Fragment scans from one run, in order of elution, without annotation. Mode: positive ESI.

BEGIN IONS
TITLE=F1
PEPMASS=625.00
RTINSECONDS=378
461.142 100
453.116 95
149.024 74
305.100 56
207.066 56
265.108 38
247.058 33
454.119 21
462.146 20
215.092 13
281.116 13
569.127 10
229.048 10
537.195 9
485.178 8
306.103 8
121.028 8
205.100 7
469.084 7
255.084 7
403.100 7
203.085 7
208.069 6
204.092 6
157.050 6
266.111 6
150.027 6
261.111 5
159.012 5
202.078 5
287.089 5
222.128 5
279.095 4
463.149 4
237.074 4
189.057 4
END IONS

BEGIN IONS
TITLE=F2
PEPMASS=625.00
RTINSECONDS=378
453.116 100
149.024 70
461.142 61
305.100 58
207.066 46
265.108 34
247.058 28
454.120 23
462.146 13
306.104 9
215.092 8
569.127 8
121.028 7
469.086 7
229.048 7
537.195 6
281.115 6
208.069 6
150.027 6
475.098 5
266.111 5
403.100 5
261.111 5
222.129 4
157.050 4
455.122 4
287.091 4
255.085 4
189.058 4
201.048 4
453.332 3
248.062 3
203.086 3
205.101 3
279.093 3
577.154 3
END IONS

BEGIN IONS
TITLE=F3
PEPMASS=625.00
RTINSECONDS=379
453.116 100
149.024 70
305.100 58
207.066 46
461.142 40
265.108 33
247.058 27
454.119 24
462.146 9
306.104 8
121.027 7
569.127 7
469.085 7
475.098 6
229.048 6
150.028 6
215.092 6
208.069 5
266.111 5
537.195 5
455.121 4
189.057 4
222.128 4
607.331 4
261.111 4
453.332 4
403.101 3
279.095 3
577.154 3
248.062 3
201.047 3
END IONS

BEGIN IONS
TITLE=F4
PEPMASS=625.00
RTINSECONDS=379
453.116 100
149.024 66
305.100 57
207.066 43
461.142 36
265.108 35
247.058 26
454.119 23
306.104 8
462.146 8
121.027 8
469.086 7
569.127 7
475.098 7
229.048 6
208.069 6
150.027 6
266.111 5
215.092 5
607.329 5
455.122 4
537.195 4
418.332 4
403.101 4
189.056 4
361.286 4
453.331 3
577.154 3
279.094 3
222.128 3
201.048 3
493.168 3
261.111 3
157.051 3
END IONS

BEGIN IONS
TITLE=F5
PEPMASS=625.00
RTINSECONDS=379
453.116 100
149.024 73
305.100 58
207.066 51
461.142 42
265.108 41
247.059 28
454.120 23
493.168 10
462.146 9
121.027 9
306.104 8
569.127 7
229.049 7
475.098 7
469.086 7
607.331 6
208.069 6
266.112 6
150.028 6
215.092 6
403.100 5
418.331 5
189.056 5
201.048 5
279.093 4
361.285 4
577.153 4
455.123 4
537.196 4
157.050 4
477.305 3
248.061 3
112.113 3
453.331 3
222.128 3
END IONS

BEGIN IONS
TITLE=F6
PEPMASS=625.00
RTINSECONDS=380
453.116 100
149.024 82
207.066 63
461.142 58
305.100 54
265.108 48
247.059 30
493.168 30
454.119 22
462.146 12
121.028 11
229.049 9
215.092 9
569.127 9
403.101 9
306.104 8
208.069 8
607.329 8
150.027 7
266.111 7
494.172 6
577.154 6
469.086 6
189.056 6
279.095 6
201.048 6
537.196 6
157.050 5
475.099 5
418.331 5
557.291 4
255.083 4
477.305 4
112.113 4
361.286 4
568.239 4
END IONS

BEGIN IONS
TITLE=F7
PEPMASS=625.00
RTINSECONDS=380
149.024 100
453.116 89
207.066 71
461.142 56
493.169 55
265.108 53
305.100 48
247.058 29
454.120 20
121.028 19
395.075 15
494.173 13
462.146 12
229.051 12
569.126 10
215.092 9
208.069 9
403.099 9
266.111 8
150.028 8
577.153 8
607.329 7
306.104 7
189.056 6
537.194 6
279.095 6
157.050 6
469.086 6
201.048 5
557.292 5
204.981 5
416.317 5
541.169 5
421.111 4
568.239 4
255.084 4
END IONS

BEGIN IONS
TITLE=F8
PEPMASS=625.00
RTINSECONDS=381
149.024 100
453.116 61
207.066 60
493.168 49
395.074 40
265.108 37
305.100 34
461.142 28
121.029 25
247.059 20
454.120 14
494.172 11
229.052 10
150.028 9
396.077 8
569.127 8
577.153 7
208.069 7
266.111 6
462.146 5
204.982 5
306.104 5
215.092 5
403.101 5
537.195 5
189.056 4
411.040 4
541.169 4
444.163 4
439.232 3
421.112 3
417.057 3
607.331 3
469.084 3
157.051 3
149.147 3
END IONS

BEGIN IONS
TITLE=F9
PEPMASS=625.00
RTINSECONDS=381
149.024 100
395.074 67
207.066 56
453.116 51
493.169 45
265.108 31
305.100 29
121.029 29
247.058 16
461.143 15
396.078 13
454.119 11
494.172 10
229.050 10
150.027 9
208.070 7
569.127 7
577.153 7
444.163 6
411.040 6
266.111 5
355.082 5
439.232 4
306.104 4
149.148 4
189.055 4
204.981 4
462.146 3
403.101 3
541.168 3
297.040 3
215.092 3
END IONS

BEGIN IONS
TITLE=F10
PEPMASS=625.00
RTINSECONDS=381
149.024 100
395.074 90
207.066 52
453.116 44
493.169 41
121.029 32
265.108 28
305.100 25
396.078 18
247.058 13
454.120 9
150.027 9
461.142 9
494.172 9
229.051 9
444.163 7
208.069 6
411.040 6
577.153 6
355.082 6
569.127 5
266.111 4
149.147 4
297.040 4
439.232 4
306.104 4
395.275 4
65.039 3
189.055 3
204.981 3
END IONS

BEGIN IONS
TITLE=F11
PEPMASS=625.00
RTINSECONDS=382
395.074 100
149.024 96
207.066 49
493.168 37
453.116 33
121.029 33
265.108 26
305.100 20
396.077 19
247.058 11
150.027 9
229.050 8
494.172 8
454.119 7
461.142 6
444.163 6
208.069 6
411.039 6
355.082 6
577.155 5
297.040 4
395.275 4
149.147 4
266.111 4
65.039 4
189.055 3
569.127 3
397.079 3
END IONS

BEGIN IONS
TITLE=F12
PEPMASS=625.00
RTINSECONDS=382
395.074 100
149.024 92
207.066 44
121.029 32
493.168 31
453.116 24
265.108 23
396.078 20
305.100 14
150.027 8
247.059 8
229.050 7
494.172 7
355.082 6
411.039 6
208.069 6
454.120 5
151.032 5
297.040 4
461.142 4
577.153 4
395.275 4
149.147 4
65.039 4
266.112 4
444.163 4
189.055 3
END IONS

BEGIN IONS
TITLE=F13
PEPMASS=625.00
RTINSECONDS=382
395.074 100
149.024 91
207.066 43
121.029 31
493.169 28
265.108 23
453.116 20
396.078 19
305.100 12
150.028 8
151.033 7
229.049 7
247.059 6
494.172 6
411.040 6
355.082 6
208.070 5
577.154 5
454.120 5
297.040 4
395.275 4
403.101 4
149.147 4
461.144 4
266.112 3
65.039 3
204.981 3
END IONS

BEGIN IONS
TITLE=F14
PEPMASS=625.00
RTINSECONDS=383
149.024 100
395.074 81
207.066 49
121.029 31
493.169 29
265.108 28
453.116 25
396.078 16
305.100 15
151.033 12
247.059 8
150.027 8
229.049 8
411.039 7
494.172 6
577.154 6
454.120 6
208.069 6
403.100 5
355.082 5
222.128 5
266.111 4
204.981 4
297.040 4
455.167 4
461.142 4
149.147 4
607.331 3
189.056 3
417.057 3
65.039 3
233.112 3
END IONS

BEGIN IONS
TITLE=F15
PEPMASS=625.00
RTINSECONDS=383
149.024 100
395.074 55
207.066 53
453.116 36
493.168 36
265.108 35
121.029 27
305.100 22
151.033 16
247.058 11
222.128 10
396.077 10
229.050 9
494.173 8
150.027 8
454.120 8
208.069 6
577.155 6
403.101 6
455.168 5
266.111 5
411.039 5
607.330 5
204.981 5
417.056 4
233.111 4
189.056 4
568.239 4
355.081 4
279.094 4
201.047 3
230.118 3
461.142 3
541.168 3
END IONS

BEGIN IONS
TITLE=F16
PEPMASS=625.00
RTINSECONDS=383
149.024 100
493.169 74
207.066 69
453.117 56
265.108 53
305.100 32
395.075 28
121.029 23
222.129 18
247.059 17
494.173 17
151.033 16
229.052 12
454.120 12
230.119 10
148.040 8
497.144 8
266.112 8
208.070 8
150.028 8
607.330 8
455.169 7
403.101 7
577.157 6
568.239 6
279.094 6
204.982 6
189.056 5
201.048 5
233.112 5
236.144 5
232.113 5
396.078 5
105.034 5
157.051 5
411.041 5
END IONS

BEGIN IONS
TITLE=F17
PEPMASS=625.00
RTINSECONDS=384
493.169 100
149.024 64
265.108 53
207.066 52
453.116 38
494.172 23
305.100 22
497.143 20
230.118 16
222.128 14
121.029 12
148.040 12
247.058 11
454.120 8
266.111 8
395.073 7
229.050 7
151.033 7
279.095 6
208.068 6
189.056 6
607.330 6
105.034 6
201.048 5
229.065 5
251.092 5
150.027 5
568.240 5
236.145 5
403.101 5
193.050 4
455.168 4
498.147 4
495.174 4
441.209 4
232.114 4
END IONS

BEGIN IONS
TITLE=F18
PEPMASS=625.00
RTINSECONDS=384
493.168 100
265.108 47
149.024 38
207.066 36
497.142 28
494.172 22
453.116 15
230.118 11
229.057 11
305.100 9
148.040 9
251.092 7
266.111 7
222.128 7
498.146 6
193.050 5
247.059 5
189.056 5
441.209 5
121.028 5
495.176 5
201.047 4
208.070 4
105.034 4
279.094 4
236.144 4
403.101 4
607.329 3
150.028 3
568.240 3
END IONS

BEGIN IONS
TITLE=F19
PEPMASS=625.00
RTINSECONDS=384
493.169 100
265.108 46
497.142 41
149.024 30
207.066 29
494.172 23
251.092 11
498.146 10
229.059 9
230.118 8
193.050 7
266.111 7
453.116 6
441.210 6
148.040 5
189.056 5
495.175 4
121.029 4
305.101 4
222.129 4
493.393 3
208.069 3
403.102 3
279.094 3
105.034 3
END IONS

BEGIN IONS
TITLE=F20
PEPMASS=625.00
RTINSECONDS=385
493.168 100
497.142 62
265.108 49
149.024 31
207.066 29
494.172 23
251.092 16
498.145 15
229.059 9
193.050 9
266.111 8
189.056 5
441.210 5
495.174 5
230.118 4
493.393 3
208.070 3
148.040 3
279.094 3
121.029 3
END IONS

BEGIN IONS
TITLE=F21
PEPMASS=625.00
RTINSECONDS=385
493.169 100
497.142 89
265.108 56
149.024 39
207.066 32
251.092 23
494.172 22
498.146 21
193.050 11
266.111 8
189.056 6
229.053 5
495.175 5
229.067 4
499.149 4
208.069 4
480.257 4
121.029 3
283.079 3
421.167 3
493.393 3
441.209 3
252.095 3
497.368 3
END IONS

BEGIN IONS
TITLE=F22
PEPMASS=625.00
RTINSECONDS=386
497.142 100
493.168 81
265.108 52
149.024 40
207.066 31
251.092 27
498.146 24
494.172 18
193.050 9
266.111 8
229.055 6
480.257 6
189.056 5
499.149 4
421.167 4
252.096 4
495.176 4
283.079 4
497.368 4
208.069 4
279.094 3
513.115 3
201.047 3
403.101 3
150.027 3
END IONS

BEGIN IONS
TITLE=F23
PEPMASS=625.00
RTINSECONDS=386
497.142 100
493.168 57
265.108 45
149.024 38
207.066 28
251.092 25
498.146 24
494.172 13
266.111 7
193.050 7
480.257 5
189.056 5
499.149 4
421.166 4
513.116 4
497.367 4
283.080 4
252.096 4
201.047 3
279.094 3
150.028 3
208.069 3
END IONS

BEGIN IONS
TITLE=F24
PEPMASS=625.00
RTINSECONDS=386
497.142 100
493.169 43
265.108 42
149.024 39
207.066 29
251.092 25
498.146 23
494.172 10
193.050 7
266.111 6
229.053 5
480.256 5
601.320 5
189.056 4
499.149 4
421.166 4
201.047 4
403.101 4
279.094 4
208.070 4
283.079 4
497.368 3
513.117 3
252.095 3
END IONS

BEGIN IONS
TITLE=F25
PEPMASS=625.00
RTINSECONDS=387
497.142 100
149.024 42
265.108 40
493.168 39
207.065 34
498.146 24
251.092 23
193.050 10
494.172 8
229.053 6
266.111 6
601.318 6
403.100 5
279.094 5
499.149 5
189.056 5
421.167 5
201.047 4
208.069 4
150.027 4
283.080 3
252.096 3
291.085 3
502.204 3
513.116 3
541.168 3
480.256 3
439.099 3
497.367 3
461.142 3
121.029 3
273.233 3
END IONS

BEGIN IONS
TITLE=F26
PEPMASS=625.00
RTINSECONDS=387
497.142 100
149.024 45
493.168 41
265.108 38
207.066 38
498.146 24
251.092 22
193.050 15
494.171 9
229.053 8
403.101 7
439.100 6
266.110 6
279.094 5
201.047 5
291.085 5
208.070 5
502.205 5
499.149 5
189.055 4
121.029 4
541.167 4
421.168 4
601.318 4
150.028 4
461.142 4
283.081 4
273.233 3
367.117 3
381.119 3
513.115 3
252.096 3
114.092 3
84.960 3
END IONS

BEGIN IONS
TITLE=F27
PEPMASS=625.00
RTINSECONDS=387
497.142 100
493.168 45
149.024 40
207.066 37
265.108 35
498.145 24
251.092 21
193.050 18
494.172 10
439.100 8
229.052 7
291.084 6
502.206 6
403.101 6
279.094 5
266.110 5
201.047 5
499.148 4
189.056 4
208.069 4
541.170 4
121.029 4
182.117 4
513.117 4
205.098 3
461.144 3
230.119 3
150.027 3
367.115 3
303.206 3
497.368 3
148.040 3
114.092 3
91.054 3
381.121 3
END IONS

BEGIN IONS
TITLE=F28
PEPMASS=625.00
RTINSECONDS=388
497.142 100
493.168 51
149.024 44
207.066 39
265.108 35
498.145 24
251.092 22
193.050 17
494.172 11
229.053 9
439.100 8
291.085 6
182.118 6
569.127 6
403.100 6
279.094 6
502.205 5
266.111 5
541.169 5
189.056 5
230.118 5
201.047 5
148.040 5
208.069 5
303.204 4
499.148 4
455.168 4
205.097 4
121.029 4
142.123 4
279.205 4
150.027 4
367.115 3
444.163 3
513.116 3
100.040 3
END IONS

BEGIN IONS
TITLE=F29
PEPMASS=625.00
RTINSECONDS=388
497.142 100
493.169 59
149.024 50
207.066 47
265.107 38
498.146 24
251.092 22
569.128 18
193.050 16
494.172 13
229.050 12
182.118 10
439.101 8
303.204 7
455.169 7
279.096 7
403.101 7
502.206 7
230.118 7
266.112 6
148.040 6
291.085 6
189.055 6
208.070 6
541.168 5
100.040 5
201.047 5
444.165 5
570.131 5
205.098 4
121.029 4
524.211 4
499.149 4
413.125 4
150.028 4
142.123 4
END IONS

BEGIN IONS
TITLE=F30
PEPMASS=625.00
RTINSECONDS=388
497.143 100
493.169 66
207.066 64
149.024 61
569.128 52
265.108 47
498.147 23
251.092 23
229.051 20
494.173 15
570.130 14
193.050 12
455.169 11
413.125 11
182.118 11
303.205 9
502.205 9
279.096 9
403.100 9
189.056 9
524.213 8
541.169 8
439.101 8
208.070 8
230.119 7
201.047 7
148.040 7
571.179 7
367.113 7
461.143 7
266.111 6
421.164 6
121.029 6
100.040 6
453.115 6
91.055 5
END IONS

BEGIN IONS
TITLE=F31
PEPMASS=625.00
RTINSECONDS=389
569.127 100
207.066 76
497.143 72
149.024 65
493.169 60
265.108 45
570.131 27
229.049 26
413.123 16
498.146 16
251.092 16
329.137 16
461.143 14
455.169 13
494.173 13
367.116 11
403.101 10
208.070 10
189.056 10
524.212 10
279.095 10
502.205 9
453.114 9
193.050 9
182.118 9
541.170 8
421.170 8
571.179 8
355.082 7
303.203 7
266.111 7
201.047 7
121.029 7
91.055 6
585.096 6
148.040 5
END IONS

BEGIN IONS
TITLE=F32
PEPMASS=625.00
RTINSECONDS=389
569.127 100
207.066 65
149.024 53
265.108 38
493.169 35
497.142 35
570.130 27
461.143 24
229.049 23
329.137 23
413.124 16
367.115 10
189.056 9
455.168 9
355.082 9
453.114 9
494.172 8
498.146 8
208.069 8
251.093 7
279.095 7
403.101 7
571.134 7
541.169 7
297.040 6
524.211 6
502.206 6
193.050 6
585.096 6
201.047 6
431.205 6
121.029 6
266.111 6
91.055 5
115.055 5
571.181 5
END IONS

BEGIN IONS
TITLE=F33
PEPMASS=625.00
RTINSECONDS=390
569.127 100
207.066 72
149.024 56
265.108 48
461.142 45
329.136 39
497.142 32
493.169 31
570.130 27
229.048 23
413.123 16
367.116 11
189.055 10
462.145 10
208.069 9
453.114 9
431.204 8
355.082 8
193.050 8
455.168 8
91.055 7
330.140 7
498.146 7
266.111 7
279.095 7
494.173 7
128.063 7
121.029 7
297.040 6
455.225 6
571.132 6
541.169 6
403.100 6
585.096 6
251.091 6
524.213 6
END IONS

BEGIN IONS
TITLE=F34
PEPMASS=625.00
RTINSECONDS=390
207.066 100
461.142 99
569.127 91
149.024 85
265.108 81
329.136 71
497.143 46
493.169 33
229.049 24
570.130 24
462.146 21
189.056 17
413.124 15
330.140 13
266.112 13
91.055 12
208.069 12
193.050 12
105.034 11
498.147 11
121.029 11
251.089 10
367.115 10
455.225 10
115.054 10
431.204 10
128.063 10
155.085 9
279.095 9
201.047 9
453.116 9
355.082 9
455.168 8
541.169 8
439.100 8
297.040 8
END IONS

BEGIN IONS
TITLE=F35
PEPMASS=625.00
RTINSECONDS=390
461.142 100
265.108 74
207.066 72
149.024 64
329.137 57
497.143 36
569.127 34
462.146 22
493.168 16
189.056 14
229.048 13
266.111 11
330.140 10
570.130 9
105.034 9
193.050 9
251.090 8
91.055 8
208.069 8
121.029 8
115.055 8
313.106 8
498.146 8
128.063 8
279.096 8
155.085 7
439.100 7
413.124 7
201.047 6
541.169 6
152.063 6
455.225 6
141.070 5
150.028 5
247.097 5
153.069 5
END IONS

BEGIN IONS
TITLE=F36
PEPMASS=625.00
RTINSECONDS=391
461.142 100
265.108 68
207.066 59
149.024 55
329.137 50
497.143 29
462.147 22
569.127 12
189.055 11
266.111 10
313.106 9
330.140 9
229.049 9
121.029 9
105.034 8
251.089 8
493.169 7
91.055 7
498.147 7
208.069 7
128.062 6
193.050 6
115.055 6
541.169 6
439.101 6
155.086 6
289.189 6
201.047 5
421.153 5
279.094 5
150.027 5
152.063 5
141.070 5
247.098 4
277.072 4
153.069 4
END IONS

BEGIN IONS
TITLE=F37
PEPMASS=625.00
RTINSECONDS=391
461.142 100
265.108 67
207.066 53
149.024 51
329.137 48
497.142 26
462.146 22
313.105 13
266.111 10
189.056 10
105.034 9
229.049 9
330.140 9
541.170 8
91.054 8
251.091 7
121.029 7
208.069 6
498.146 6
289.189 6
128.062 6
279.094 6
421.155 6
115.055 5
201.048 5
527.154 5
155.086 5
439.101 5
569.129 4
277.072 4
150.027 4
247.098 4
193.050 4
152.062 4
141.070 4
153.070 4
END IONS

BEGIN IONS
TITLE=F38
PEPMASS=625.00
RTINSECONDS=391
461.142 100
265.108 67
207.066 56
149.024 49
329.137 42
462.146 21
497.143 19
313.105 14
229.048 12
541.169 11
189.056 11
266.111 10
105.034 10
453.116 8
91.055 7
330.141 7
208.069 7
121.029 6
279.095 5
251.091 5
115.055 5
289.190 5
128.063 5
201.047 5
277.072 5
527.153 4
498.147 4
155.086 4
173.060 4
247.097 4
421.149 4
463.149 4
152.064 4
150.028 4
455.168 4
215.093 3
END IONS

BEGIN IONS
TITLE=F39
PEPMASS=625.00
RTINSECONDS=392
461.142 100
265.107 62
207.066 55
149.024 48
329.136 24
462.146 21
229.048 15
453.116 13
313.105 12
541.168 10
266.111 10
189.056 9
497.142 9
105.034 7
208.069 6
91.055 6
421.154 6
121.029 5
277.071 5
279.095 5
330.140 4
247.097 4
201.047 4
150.028 4
463.149 4
115.055 4
455.168 3
128.063 3
377.241 3
173.059 3
END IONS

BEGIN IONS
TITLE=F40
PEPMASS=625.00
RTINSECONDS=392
461.142 100
265.108 60
207.066 49
149.024 42
462.146 22
453.116 16
229.048 15
329.136 10
266.111 9
189.055 8
541.169 8
421.154 7
313.106 7
277.071 6
208.069 6
121.029 5
463.148 4
105.034 4
247.097 4
454.120 4
461.359 3
279.094 3
150.028 3
91.055 3
END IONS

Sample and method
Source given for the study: cover crops
Material: root exudate
Method: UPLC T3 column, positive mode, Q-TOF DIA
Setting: hydroponic
Project: CoverCrop RootExudates LCMS/MS DIA
Repository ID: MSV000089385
